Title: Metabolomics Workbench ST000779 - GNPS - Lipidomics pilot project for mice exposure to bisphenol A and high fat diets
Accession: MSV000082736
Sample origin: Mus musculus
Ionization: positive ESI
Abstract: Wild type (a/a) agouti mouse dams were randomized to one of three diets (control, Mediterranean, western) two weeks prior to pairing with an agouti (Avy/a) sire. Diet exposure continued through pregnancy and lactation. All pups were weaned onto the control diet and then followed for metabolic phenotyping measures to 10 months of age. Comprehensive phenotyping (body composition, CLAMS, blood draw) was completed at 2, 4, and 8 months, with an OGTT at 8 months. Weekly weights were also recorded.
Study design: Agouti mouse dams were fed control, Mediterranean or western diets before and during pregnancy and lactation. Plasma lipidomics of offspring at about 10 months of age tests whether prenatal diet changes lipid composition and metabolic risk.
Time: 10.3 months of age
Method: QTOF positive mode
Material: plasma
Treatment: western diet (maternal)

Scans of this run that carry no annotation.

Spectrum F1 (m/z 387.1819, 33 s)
105.0704 / 154
232.9944 / 41
242.0093 / 42
261.1093 / 65
302.0302 / 312
346.0210 / 999
387.1791 / 129

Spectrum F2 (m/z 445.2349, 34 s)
59.0637 / 148
437.1935 / 999
441.1355 / 58
445.2327 / 186

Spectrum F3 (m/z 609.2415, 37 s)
195.0366 / 999
415.2141 / 50
514.3168 / 361
609.2413 / 318

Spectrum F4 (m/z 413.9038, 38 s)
100.1121 / 75
149.0208 / 61
151.0405 / 61
263.1330 / 242
267.1189 / 183
326.2476 / 45
396.9814 / 99
397.1711 / 149
397.2030 / 999
397.2906 / 198

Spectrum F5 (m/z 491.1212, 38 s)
414.2198 / 159
457.1739 / 999
491.1217 / 121

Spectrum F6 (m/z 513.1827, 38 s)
185.0167 / 40
259.0639 / 42
277.0766 / 33
357.0468 / 31
379.1050 / 53
414.2157 / 79
415.2078 / 62
453.1613 / 206
457.1711 / 691
471.1693 / 119
491.1247 / 163
491.2117 / 41
491.2948 / 86
513.1790 / 999

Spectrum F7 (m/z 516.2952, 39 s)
100.1132 / 205
101.1131 / 133
102.0925 / 124
277.0729 / 86
414.2167 / 80
415.2143 / 81
417.2192 / 115
453.1636 / 200
457.1716 / 548
471.1648 / 140
491.1259 / 100
491.2719 / 47
513.1804 / 999
513.2937 / 102

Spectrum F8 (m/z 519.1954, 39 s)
417.2194 / 58
437.1942 / 746
453.1631 / 65
457.1747 / 148
471.1693 / 51
513.1802 / 286
516.3187 / 999
519.1904 / 121

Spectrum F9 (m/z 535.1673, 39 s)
437.1940 / 634
453.1683 / 999
457.1737 / 62
513.1795 / 139
516.3230 / 372
519.1904 / 67
535.1664 / 162

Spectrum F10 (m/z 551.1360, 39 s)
437.1938 / 197
453.1679 / 999
516.3172 / 133
535.1642 / 109
551.1389 / 103

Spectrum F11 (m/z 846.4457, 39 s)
119.0863 / 41
281.1393 / 55
415.2127 / 999
432.2393 / 612
437.1948 / 201
846.4459 / 235

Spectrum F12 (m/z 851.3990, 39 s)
415.2131 / 265
432.2399 / 77
437.1941 / 999
846.4483 / 47
851.3989 / 292

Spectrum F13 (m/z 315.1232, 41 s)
149.0600 / 999
187.1134 / 52
225.1969 / 744
232.9934 / 40

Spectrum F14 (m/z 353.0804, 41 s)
149.0595 / 258
187.1119 / 41
225.1955 / 267
232.9903 / 65
250.9965 / 35
269.0043 / 37
270.9478 / 38
280.2379 / 45
293.0035 / 35
309.0358 / 43
311.0130 / 49
315.1929 / 48
315.2056 / 30
353.0795 / 999

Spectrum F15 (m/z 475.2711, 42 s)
59.0639 / 198
416.2153 / 39
453.1688 / 916
475.2730 / 999

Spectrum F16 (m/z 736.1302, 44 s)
473.2649 / 400
521.1411 / 52
537.1160 / 51
592.0963 / 32
594.1667 / 45
616.1754 / 55
617.1783 / 37
618.1810 / 108
632.1240 / 40
656.1669 / 249
664.1165 / 43
676.1143 / 90
694.1270 / 495
736.1345 / 999

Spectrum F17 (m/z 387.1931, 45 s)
175.0150 / 534
231.0791 / 54
241.1742 / 509
275.0697 / 129
281.1375 / 254
314.1265 / 51
331.1306 / 999
370.1892 / 76
387.1932 / 849

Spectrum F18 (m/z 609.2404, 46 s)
195.0366 / 999
415.2139 / 173
514.3176 / 696
609.2393 / 223

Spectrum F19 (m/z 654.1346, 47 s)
195.0361 / 999
415.2115 / 99
514.3183 / 520
609.2394 / 233
609.3658 / 47

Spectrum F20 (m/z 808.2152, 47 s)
498.1544 / 41
521.1370 / 236
594.1702 / 132
612.1805 / 49
614.1830 / 444
626.1611 / 66
638.1573 / 122
656.1699 / 999
698.1811 / 330
808.2125 / 593

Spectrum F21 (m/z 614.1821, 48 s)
454.1714 / 169
467.1838 / 23
496.1538 / 12
555.1689 / 100
612.2410 / 9
614.1818 / 999

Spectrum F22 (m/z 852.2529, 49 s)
437.1942 / 999
438.1981 / 987
537.1151 / 42
557.1641 / 43
610.1427 / 239
616.1772 / 324
654.1328 / 104
672.1437 / 987
714.1534 / 462
852.2531 / 391

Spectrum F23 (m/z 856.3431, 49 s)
437.1953 / 378
438.1976 / 340
616.1780 / 999
672.1409 / 155
714.1561 / 55
852.2535 / 121
852.4036 / 114
856.3459 / 543

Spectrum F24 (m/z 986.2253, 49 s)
437.1951 / 75
438.1995 / 85
616.1786 / 999
672.1429 / 45
792.1974 / 378
852.2578 / 56
852.4001 / 46
856.3453 / 342
986.2256 / 109

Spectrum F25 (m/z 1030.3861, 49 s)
616.1775 / 999
792.1955 / 152
856.3405 / 61
1030.3848 / 291

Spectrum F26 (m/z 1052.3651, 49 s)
616.1782 / 999
638.1619 / 47
656.1688 / 46
792.1953 / 60
1030.3840 / 220
1052.3652 / 341

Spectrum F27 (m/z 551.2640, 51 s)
59.0642 / 72
453.1684 / 999
487.2815 / 237
487.3606 / 40
551.2659 / 471

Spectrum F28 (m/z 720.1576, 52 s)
453.1688 / 84
521.1423 / 67
551.2698 / 125
610.1447 / 111
616.1774 / 715
630.1651 / 50
632.1707 / 107
660.1409 / 152
672.1437 / 267
678.1511 / 858
690.1115 / 999
690.2151 / 44
720.1592 / 846

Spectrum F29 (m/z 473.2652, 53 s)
59.0640 / 438
437.1949 / 398
473.2656 / 999

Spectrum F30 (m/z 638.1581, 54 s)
437.1931 / 44
473.2658 / 999
521.1417 / 74
594.1719 / 54
638.1606 / 104
